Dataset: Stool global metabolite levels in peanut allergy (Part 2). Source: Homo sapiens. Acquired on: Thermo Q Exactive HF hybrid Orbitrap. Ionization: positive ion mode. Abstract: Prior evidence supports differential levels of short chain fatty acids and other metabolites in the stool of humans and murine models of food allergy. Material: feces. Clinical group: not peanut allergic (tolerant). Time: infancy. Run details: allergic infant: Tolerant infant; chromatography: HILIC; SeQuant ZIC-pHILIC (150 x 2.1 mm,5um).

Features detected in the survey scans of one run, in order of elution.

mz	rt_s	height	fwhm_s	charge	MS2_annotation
331.1484	960	8.8e5	30	1	C12H24N2NaO7+
309.1656	961	7.1e6	41	-
331.1470	962	9.7e5	52	-	C12H24N2NaO7+
175.1443	971	2.1e7	21	1
138.0917	971	8.1e5	6	-
104.0713	975	2.0e6	154	-
203.1506	988	7.0e7	26	1
187.1557	1004	1.1e6	27	1
138.0916	1015	2.8e7	54	1
121.0652	1015	2.5e7	55	1
132.1023	1019	7.5e5	182	-
164.1284	1029	4.2e6	28	1
189.1600	1037	2.9e7	23	1	Nepsilon,nepsilon,nepsilon-trimethyllysine, C9H20N2O2 [M+H]+
167.1182	1049	3.1e6	27	-
133.0975	1056	2.2e7	27	1
116.0711	1056	7.2e6	27	1
155.0794	1056	1.1e6	22	1
115.0871	1057	1.6e6	25	1
246.1815	1080	2.1e6	24	1
173.1400	1085	2.4e6	30	1
161.1287	1098	9.8e5	21	1
189.1350	1098	7.7e5	20	1
246.1815	1126	1.7e6	26	1
72.0816	1137	1.0e6	49	1
86.0972	1139	1.6e6	49	-
123.0557	1147	9.1e5	31	-
255.0976	1151	3.1e6	36	1
147.1130	1157	2.8e7	25	1
130.0865	1157	4.0e6	25	1
169.0950	1157	2.0e6	25	1
155.1271	1161	2.5e6	24	-
84.0815	1163	1.1e6	30	1
132.1134	1164	1.6e6	28	1
144.9824	1197	9.8e5	604	-
139.0181	1205	2.1e6	602	1
137.0711	1206	4.7e7	32	1
100.1126	1219	8.0e6	59	1
175.1191	1220	4.4e7	33	1
185.1274	1225	1.3e7	32	1
103.1236	1399	1.3e6	384	-
188.1760	1430	8.5e5	255	-
86.0972	1439	9.7e5	393	-
72.0816	1503	1.0e6	114	-
104.0824	1514	8.4e5	35	1
168.9461	1577	1.5e7	23	1
234.9179	1577	4.6e6	19	1
296.9182	1577	2.5e6	19	1
274.9360	1577	2.2e6	18	1
274.9104	1577	1.0e6	17	-
128.9537	1578	5.2e7	26	1
106.9720	1578	3.3e6	28	1
105.0428	1578	1.3e6	27	-
358.9179	1578	9.0e5	17	1
144.9277	1642	1.4e6	19	1
78.9564	1659	1.6e6	46	-
94.9302	1665	1.7e7	26	-
176.8755	1665	1.2e7	20	1
160.9015	1665	4.7e6	32	1
96.9283	1665	2.7e6	24	-
250.0511	1665	1.7e6	32	1
138.9196	1665	1.7e6	23	-
79.9905	1665	9.7e5	26	1
144.9277	1697	1.2e6	29	-
